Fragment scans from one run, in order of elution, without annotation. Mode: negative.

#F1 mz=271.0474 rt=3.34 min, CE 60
132.4586; 100%,
92.3447; 96%,
92.3401; 93%,
79.9559; 84%,
269.4856; 84%,
77.2989; 78%,
136.6721; 78%,
185.7535; 73%,
166.8033; 72%,
59.0124; 72%

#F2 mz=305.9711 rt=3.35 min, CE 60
160.0394; 100%,
215.9747; 22%,
80.9637; 18%,
79.9559; 17%,
159.0318; 13%,
119.0489; 10%,
161.0430; 8%,
132.0443; 7%,
147.0315; 7%,
162.0554; 5%

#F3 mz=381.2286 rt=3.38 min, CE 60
61.9868; 100%,
79.9560; 99%,
80.9635; 39%,
338.6663; 25%,
279.8511; 25%,
317.1259; 25%,
342.7267; 25%,
317.1584; 23%,
115.8577; 20%

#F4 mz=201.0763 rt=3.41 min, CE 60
61.9869; 100%,
92.3438; 17%,
92.3388; 9%,
113.5591; 7%

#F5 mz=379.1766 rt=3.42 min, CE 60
61.9869; 100%,
79.9561; 74%,
80.9634; 66%,
73.0282; 54%,
255.9072; 53%,
96.9587; 49%,
89.0625; 47%,
62.9185; 46%

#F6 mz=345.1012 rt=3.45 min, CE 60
79.9558; 100%,
80.9638; 94%,
96.9586; 15%,
99.9244; 14%,
87.9830; 11%

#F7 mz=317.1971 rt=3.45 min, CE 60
79.9557; 100%,
80.9637; 92%,
99.9249; 18%,
184.1778; 14%,
96.9589; 13%,
73.9299; 12%,
118.9998; 12%

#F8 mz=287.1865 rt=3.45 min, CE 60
80.9638; 100%,
95.0487; 25%,
97.0644; 25%,
124.0516; 24%,
79.9559; 22%,
71.0485; 11%,
123.0802; 11%,
287.1871; 10%,
121.0645; 10%,
107.0490; 9%

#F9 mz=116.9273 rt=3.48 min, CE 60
99.9244; 100%,
116.9272; 15%,
100.9245; 10%

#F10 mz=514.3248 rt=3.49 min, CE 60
61.9869; 100%

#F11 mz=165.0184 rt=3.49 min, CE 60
121.0281; 100%,
95.6563; 50%,
94.1734; 47%,
84.0914; 46%,
88.4092; 42%,
82.8011; 40%,
74.9016; 37%

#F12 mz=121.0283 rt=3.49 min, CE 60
121.0284; 100%,
100.0400; 85%,
92.3453; 84%,
92.3401; 79%,
95.5061; 78%,
108.1870; 74%,
83.5985; 71%,
82.9886; 68%,
66.5247; 67%

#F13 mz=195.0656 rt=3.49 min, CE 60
81.0331; 100%,
103.9189; 23%,
61.9869; 21%,
59.0124; 7%,
123.0440; 6%,
116.0493; 4%,
93.0331; 3%,
82.0365; 3%

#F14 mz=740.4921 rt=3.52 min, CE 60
61.9869; 100%

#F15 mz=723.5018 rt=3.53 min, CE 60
129.1020; 100%,
58.0283; 98%,
463.4309; 75%,
112.0751; 73%,
298.3423; 73%,
219.0939; 69%,
196.8585; 64%,
66.9323; 64%,
67.9529; 61%,
56.8919; 57%

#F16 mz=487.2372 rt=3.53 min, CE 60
80.9637; 100%,
79.9559; 11%,
61.9870; 4%

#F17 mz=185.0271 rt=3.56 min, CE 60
79.9559; 100%,
121.0646; 10%,
119.0489; 3%,
185.0269; 3%,
61.9869; 2%

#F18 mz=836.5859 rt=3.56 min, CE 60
112.0753; 100%,
445.7176; 81%,
58.0282; 78%,
130.0867; 73%,
464.1793; 69%,
85.9559; 68%,
58.0030; 68%,
348.0173; 67%

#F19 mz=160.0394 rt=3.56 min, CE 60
160.0393; 100%,
131.0364; 50%,
61.9869; 35%,
132.0447; 21%,
104.0490; 12%,
89.0381; 6%,
95.0491; 5%,
158.0240; 5%,
93.9492; 3%,
102.0335; 3%

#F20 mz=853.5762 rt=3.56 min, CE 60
61.9869; 100%

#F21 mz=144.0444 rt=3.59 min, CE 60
144.0443; 100%,
116.0493; 60%,
117.0526; 4%,
115.9197; 3%,
99.9244; 2%,
90.8594; 2%,
55.0700; 1%

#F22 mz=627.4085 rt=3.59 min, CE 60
61.9869; 100%

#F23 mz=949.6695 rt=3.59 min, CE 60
92.3416; 100%,
225.1428; 21%,
216.4516; 20%,
150.7968; 19%,
128.9934; 19%,
129.0840; 16%

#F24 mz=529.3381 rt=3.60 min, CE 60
61.9870; 100%,
80.9638; 84%,
79.9559; 79%,
96.9587; 20%,
507.4360; 11%,
413.9713; 11%,
140.9961; 10%,
102.1071; 10%

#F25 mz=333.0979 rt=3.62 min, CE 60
108.0203; 100%,
152.0105; 51%,
79.9559; 24%,
80.9637; 17%,
80.0250; 5%,
109.0233; 4%,
153.0139; 3%,
196.8849; 3%

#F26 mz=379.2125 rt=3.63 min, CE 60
79.9558; 100%,
80.9636; 88%,
61.9869; 87%,
96.9588; 64%,
234.0894; 48%,
156.1740; 48%,
71.0894; 45%,
106.9564; 42%,
59.0497; 40%

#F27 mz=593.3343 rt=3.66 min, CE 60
59.0124; 100%,
120.0803; 39%,
94.0647; 34%,
124.0756; 33%,
61.9867; 28%,
79.9558; 21%,
96.0802; 13%,
106.0648; 12%,
134.0964; 11%,
481.2450; 6%

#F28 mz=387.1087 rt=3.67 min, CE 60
109.0282; 100%,
237.0548; 39%,
108.0202; 35%,
159.0442; 32%,
147.0441; 31%,
253.0506; 25%,
225.0552; 23%,
80.9637; 17%,
131.0490; 17%,
254.0577; 16%

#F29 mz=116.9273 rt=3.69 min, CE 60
99.9244; 100%,
116.9272; 16%,
100.9244; 10%

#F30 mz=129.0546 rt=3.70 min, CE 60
92.3447; 100%,
92.3395; 95%,
64.0774; 55%,
53.7834; 51%,
57.2840; 50%,
73.1003; 50%,
88.1809; 49%,
75.1314; 47%,
74.0169; 43%

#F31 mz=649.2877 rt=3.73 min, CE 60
61.9868; 100%,
79.9557; 30%,
110.0593; 27%,
554.4106; 26%,
231.2773; 25%,
410.8108; 25%,
302.3265; 22%

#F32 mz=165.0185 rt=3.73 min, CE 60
121.0282; 100%,
119.0487; 93%,
106.0408; 46%,
61.9869; 21%,
80.9879; 12%,
109.0258; 11%,
59.9209; 10%

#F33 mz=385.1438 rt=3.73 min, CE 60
80.9637; 100%,
134.0961; 16%,
79.9558; 3%

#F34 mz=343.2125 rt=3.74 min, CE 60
79.9559; 100%,
80.9638; 43%,
57.0331; 31%,
91.0900; 18%

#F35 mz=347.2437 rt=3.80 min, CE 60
96.9586; 100%,
79.9559; 99%,
59.0123; 78%,
80.9636; 67%,
61.9869; 57%,
93.0333; 25%,
109.0282; 24%,
95.9506; 22%,
121.0284; 22%,
95.0489; 20%

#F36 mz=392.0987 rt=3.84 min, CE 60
61.9869; 100%,
80.9637; 13%,
79.9560; 10%,
150.0307; 6%,
123.0438; 5%,
149.0231; 4%,
96.9586; 2%,
123.0074; 2%

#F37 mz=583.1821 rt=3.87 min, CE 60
61.9869; 100%,
79.9557; 22%,
96.9584; 22%,
227.0715; 20%,
135.0440; 17%,
521.2161; 14%,
80.9639; 13%,
561.2324; 12%,
515.1986; 11%,
334.2062; 11%

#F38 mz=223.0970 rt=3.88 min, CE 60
79.9559; 100%,
61.9869; 32%,
95.0489; 19%,
102.9299; 15%,
214.9336; 14%

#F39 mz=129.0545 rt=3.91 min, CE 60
92.3408; 100%,
61.9869; 53%,
116.7519; 45%,
118.5469; 38%,
117.5686; 36%,
59.7944; 31%,
53.3559; 31%

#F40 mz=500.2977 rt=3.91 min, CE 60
61.9869; 100%,
79.9559; 8%,
96.9585; 6%,
80.9636; 2%

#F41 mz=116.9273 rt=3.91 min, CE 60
99.9244; 100%,
116.9273; 16%,
100.9244; 10%

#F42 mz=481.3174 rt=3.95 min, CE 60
61.9869; 100%,
79.9557; 39%,
96.9586; 34%,
78.9575; 12%,
80.9639; 9%,
57.0329; 8%,
225.1964; 8%,
204.8369; 7%,
137.1442; 7%,
59.0664; 7%

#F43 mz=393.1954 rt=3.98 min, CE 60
79.9560; 100%,
80.9637; 6%,
61.9869; 4%

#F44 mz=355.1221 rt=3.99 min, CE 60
79.9559; 100%,
80.9636; 5%

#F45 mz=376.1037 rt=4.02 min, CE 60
61.9869; 100%

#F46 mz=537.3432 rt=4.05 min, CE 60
79.9559; 100%,
61.9868; 92%,
96.9585; 75%,
80.9636; 68%,
122.0437; 51%,
178.9045; 42%,
84.8688; 39%,
443.1473; 38%,
155.8899; 38%,
65.0895; 35%

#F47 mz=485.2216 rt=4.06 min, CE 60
79.9559; 100%,
80.9637; 18%,
61.9869; 15%,
96.9589; 13%

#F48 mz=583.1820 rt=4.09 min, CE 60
61.9870; 100%,
96.9587; 50%,
59.0123; 19%,
147.0447; 18%,
135.0434; 16%,
251.0717; 16%,
108.0199; 14%,
79.9563; 13%,
521.2160; 13%,
80.9634; 13%

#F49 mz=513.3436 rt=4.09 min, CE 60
61.9869; 100%,
79.9559; 81%,
80.9636; 39%,
96.9585; 35%,
269.7173; 9%,
461.2152; 9%,
212.1959; 8%,
436.4327; 8%,
471.1217; 8%,
120.9565; 8%

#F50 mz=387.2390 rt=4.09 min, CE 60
79.9558; 100%,
80.9636; 33%,
96.9584; 32%,
61.9868; 26%,
107.0489; 20%,
154.0904; 16%,
57.0332; 15%,
121.0279; 15%,
113.8652; 15%,
59.0124; 13%

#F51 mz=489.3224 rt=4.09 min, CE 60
96.9586; 100%,
79.9557; 83%,
61.9868; 42%,
434.0647; 20%,
194.1614; 20%,
425.0862; 18%,
80.9639; 18%,
167.9512; 18%

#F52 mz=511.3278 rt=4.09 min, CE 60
79.9557; 100%,
80.9637; 89%,
61.9868; 73%,
96.9587; 38%,
367.8472; 21%,
341.2356; 19%

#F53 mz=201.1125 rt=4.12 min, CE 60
61.9871; 100%,
139.1107; 16%,
61.9896; 16%,
141.8941; 12%,
155.9620; 11%,
59.9314; 10%

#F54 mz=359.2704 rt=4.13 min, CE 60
95.0488; 100%,
93.0332; 99%,
79.9559; 76%,
80.9638; 58%,
61.9867; 54%,
114.8936; 50%,
70.0428; 47%,
76.9601; 40%

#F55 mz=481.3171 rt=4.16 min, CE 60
61.9870; 100%,
79.9560; 49%,
96.9588; 28%,
57.0330; 19%,
80.9636; 17%,
69.0330; 15%,
71.0123; 14%,
391.7884; 14%,
301.2120; 13%,
304.2442; 13%

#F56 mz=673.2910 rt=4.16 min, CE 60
80.9638; 100%,
79.9560; 67%,
93.9712; 7%,
61.9868; 7%,
420.3983; 6%,
363.7463; 6%,
398.9146; 5%,
290.2197; 5%

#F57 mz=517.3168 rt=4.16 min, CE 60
61.9868; 100%,
96.9586; 74%,
304.7449; 20%,
80.9634; 20%,
89.1174; 19%,
340.2047; 19%,
228.2426; 18%,
116.9894; 18%,
119.9446; 17%,
97.8668; 17%

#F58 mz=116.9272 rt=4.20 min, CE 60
99.9244; 100%,
116.9273; 16%,
100.9246; 11%

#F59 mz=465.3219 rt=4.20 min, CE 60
96.9587; 100%,
61.9868; 76%,
79.9557; 73%,
80.9636; 34%,
449.6962; 20%,
73.0278; 17%,
298.6718; 17%,
388.8715; 17%,
57.0333; 17%,
299.7459; 16%

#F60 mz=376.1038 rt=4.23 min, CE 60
61.9870; 100%,
79.9559; 5%

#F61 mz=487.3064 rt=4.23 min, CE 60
61.9869; 100%,
96.9587; 64%,
79.9559; 16%,
487.3083; 7%,
388.4532; 7%,
52.9604; 6%,
140.9025; 6%

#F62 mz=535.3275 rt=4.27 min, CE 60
61.9869; 100%,
79.9559; 35%,
468.7194; 30%,
80.9638; 29%,
254.8439; 26%

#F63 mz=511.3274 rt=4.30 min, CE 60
80.9638; 100%,
61.9867; 62%,
96.9587; 57%,
79.9559; 31%,
91.0710; 13%,
99.1045; 12%,
73.9480; 12%

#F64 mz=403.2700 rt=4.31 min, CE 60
96.9586; 100%,
79.9559; 75%,
59.0123; 24%,
334.0733; 18%,
57.0331; 14%,
57.8882; 13%,
70.9567; 12%,
51.0769; 12%

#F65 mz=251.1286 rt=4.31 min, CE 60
92.3426; 100%,
135.0441; 97%,
151.7792; 48%,
108.1898; 47%,
93.3565; 46%

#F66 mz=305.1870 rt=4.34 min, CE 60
59.0124; 100%,
79.9559; 11%,
108.0804; 9%,
286.3199; 8%,
288.1819; 7%

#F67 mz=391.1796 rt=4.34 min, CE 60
80.9637; 100%,
79.9558; 38%,
61.9869; 4%,
63.9610; 3%,
140.8694; 3%,
320.2673; 3%,
71.9321; 3%

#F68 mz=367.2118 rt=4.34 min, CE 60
92.3398; 100%,
92.3450; 87%,
245.2466; 57%,
181.5937; 57%,
155.9343; 54%,
123.1312; 48%,
50.8136; 45%,
57.3588; 42%,
55.2770; 42%

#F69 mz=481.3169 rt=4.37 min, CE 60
79.9558; 100%,
61.9868; 84%,
202.0300; 48%,
242.9584; 46%,
121.9455; 44%,
53.9243; 37%

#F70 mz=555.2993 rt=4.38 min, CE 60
96.9586; 100%,
61.9870; 31%,
79.9560; 19%,
80.9636; 7%,
98.9994; 5%,
95.9509; 4%,
550.6302; 4%,
319.3063; 4%,
84.0643; 4%,
147.1274; 4%

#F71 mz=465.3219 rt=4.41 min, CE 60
96.9586; 100%,
79.9559; 39%,
61.9868; 35%,
57.0332; 21%,
98.9460; 19%,
73.9380; 17%,
330.3086; 17%,
62.9785; 16%,
91.9719; 16%,
69.0501; 14%

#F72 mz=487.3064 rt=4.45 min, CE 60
96.9586; 100%,
61.9868; 39%,
79.9559; 13%,
439.0127; 12%,
169.8552; 11%,
479.9767; 10%,
216.7655; 10%,
104.1209; 10%,
71.0491; 9%

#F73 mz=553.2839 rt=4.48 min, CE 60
96.9586; 100%,
79.9559; 43%,
61.9868; 29%,
95.9505; 26%,
80.9635; 6%,
283.9658; 5%,
81.0205; 4%,
400.3224; 4%,
166.0696; 4%,
118.8410; 4%

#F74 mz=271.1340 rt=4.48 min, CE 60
121.0284; 100%,
112.9080; 53%,
197.2197; 49%,
135.1790; 44%,
129.0548; 43%

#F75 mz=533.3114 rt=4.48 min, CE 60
96.9586; 100%,
425.3528; 65%,
61.9869; 60%,
85.2822; 58%,
94.3006; 55%,
102.5815; 50%,
83.3403; 49%

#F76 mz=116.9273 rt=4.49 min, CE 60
99.9243; 100%,
116.9272; 17%,
100.9245; 12%,
92.3425; 3%

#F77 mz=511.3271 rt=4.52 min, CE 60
96.9586; 100%,
79.9561; 97%,
61.9869; 94%,
267.9106; 51%,
120.9104; 49%,
268.8550; 48%,
230.9612; 46%,
128.0417; 41%,
84.9574; 36%

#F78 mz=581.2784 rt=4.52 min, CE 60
96.9587; 100%,
79.9558; 38%,
61.9868; 9%,
95.9506; 9%,
474.8193; 7%,
80.9638; 7%,
100.0386; 5%,
204.0329; 5%,
197.0886; 5%,
222.8722; 5%

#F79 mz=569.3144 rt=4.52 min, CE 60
96.9586; 100%,
61.9868; 23%,
79.9560; 19%,
80.9636; 8%,
148.1462; 4%,
95.9507; 4%

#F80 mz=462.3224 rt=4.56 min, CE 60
88.0387; 100%,
61.9866; 76%,
89.8893; 68%,
405.9531; 67%,
381.3263; 67%,
163.9418; 67%,
62.9125; 56%

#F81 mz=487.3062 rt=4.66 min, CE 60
96.9586; 100%,
79.9558; 23%,
61.9868; 9%,
487.3060; 6%,
299.8441; 6%,
167.1722; 6%,
60.9916; 5%,
126.9101; 5%,
332.0105; 5%,
80.9630; 5%

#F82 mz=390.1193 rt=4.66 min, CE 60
61.9869; 100%,
80.9637; 14%,
79.9559; 5%,
131.0226; 3%,
254.8486; 3%,
61.0803; 2%

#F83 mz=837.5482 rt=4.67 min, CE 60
519.1498; 100%,
521.2520; 100%,
698.0515; 93%,
169.1451; 89%,
149.9737; 88%,
176.1258; 87%,
643.9067; 86%,
190.1118; 80%,
135.0307; 73%

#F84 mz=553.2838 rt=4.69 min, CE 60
96.9587; 100%,
79.9559; 26%,
61.9868; 16%,
95.9507; 12%,
182.2258; 4%,
238.9640; 3%

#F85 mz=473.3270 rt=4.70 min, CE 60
96.9586; 100%,
61.9867; 67%,
162.0161; 65%,
250.0635; 56%

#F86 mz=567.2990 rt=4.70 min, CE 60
96.9586; 100%,
79.9559; 71%,
61.9868; 16%,
95.9509; 15%,
521.3083; 9%,
98.1048; 8%,
76.1063; 8%,
257.1739; 7%

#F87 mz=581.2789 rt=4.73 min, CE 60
96.9585; 100%,
79.9559; 74%,
61.9868; 23%,
327.2041; 16%,
71.0164; 16%,
579.3779; 16%,
80.9638; 14%,
120.8554; 14%,
127.8455; 13%,
60.9793; 13%

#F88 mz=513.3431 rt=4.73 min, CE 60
79.9558; 100%,
96.9585; 100%,
61.9868; 69%,
339.1093; 48%,
413.1992; 41%,
382.2875; 40%,
62.9861; 34%

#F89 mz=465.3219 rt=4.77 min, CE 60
96.9585; 100%,
394.7517; 63%,
79.9559; 60%,
61.9870; 54%,
57.0329; 48%,
389.2216; 45%,
180.0829; 44%,
130.8462; 43%

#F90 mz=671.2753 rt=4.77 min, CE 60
80.9638; 100%,
79.9560; 15%,
59.0121; 3%,
487.8623; 3%,
277.2261; 3%,
156.0803; 3%,
363.0629; 3%

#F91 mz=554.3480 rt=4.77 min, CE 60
96.9588; 100%,
119.0490; 41%,
79.9557; 40%,
61.9868; 33%,
107.0486; 14%,
72.0074; 12%,
163.0390; 11%,
385.8744; 10%,
542.0508; 10%,
521.2295; 9%

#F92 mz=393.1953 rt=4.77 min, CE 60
80.9637; 100%,
79.9559; 79%,
257.1415; 8%,
61.9868; 7%,
63.0250; 6%

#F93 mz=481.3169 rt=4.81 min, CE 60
61.9868; 100%,
96.9586; 33%,
79.9559; 30%,
69.0331; 22%,
472.0768; 19%,
431.0572; 19%,
120.9096; 17%,
92.9482; 17%,
204.0953; 16%,
221.0438; 15%

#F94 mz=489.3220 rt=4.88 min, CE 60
83.0489; 100%,
489.3214; 14%,
75.9655; 8%,
398.3949; 8%,
265.3347; 7%,
207.2343; 7%,
131.9117; 7%,
60.9916; 7%,
272.1713; 7%,
79.9487; 6%

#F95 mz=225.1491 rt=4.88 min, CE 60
61.9869; 100%,
126.9038; 32%,
104.9267; 25%,
87.9238; 14%,
207.1375; 4%,
99.9810; 3%

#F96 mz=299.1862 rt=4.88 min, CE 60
92.3406; 100%,
107.8428; 74%,
272.6137; 72%,
144.7685; 71%,
107.5685; 65%,
87.1436; 61%,
75.3448; 60%,
63.6701; 56%,
59.7123; 56%,
61.6017; 56%

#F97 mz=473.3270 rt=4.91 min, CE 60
61.9869; 100%,
79.9561; 79%,
64.9271; 76%,
81.0386; 75%,
68.9622; 74%

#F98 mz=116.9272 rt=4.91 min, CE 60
99.9244; 100%,
116.9272; 11%,
100.9245; 8%

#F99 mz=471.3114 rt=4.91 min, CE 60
96.9587; 100%,
471.3116; 71%,
61.9870; 24%,
69.0331; 19%,
79.9558; 19%,
60.9916; 17%,
349.0594; 15%,
57.0330; 15%,
223.0119; 14%,
347.2361; 14%

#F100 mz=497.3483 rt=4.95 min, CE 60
96.9586; 100%,
79.9559; 33%,
61.9869; 28%,
231.8472; 24%

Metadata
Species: Rattus norvegicus
Mass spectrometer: Thermo Q Exactive Orbitrap
Preparation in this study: Feces (100 mg) extracted with 75% methanol, sonicated, centrifuged and filtered; reversed-phase UPLC HSS T3 column, Thermo Q Exactive Orbitrap.
Sample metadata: material: feces; treatment: Rhododendron molle extract; time: 2 weeks; dose: 0.07875 g/kg body weight; health: CCl4-induced liver fibrosis
Title: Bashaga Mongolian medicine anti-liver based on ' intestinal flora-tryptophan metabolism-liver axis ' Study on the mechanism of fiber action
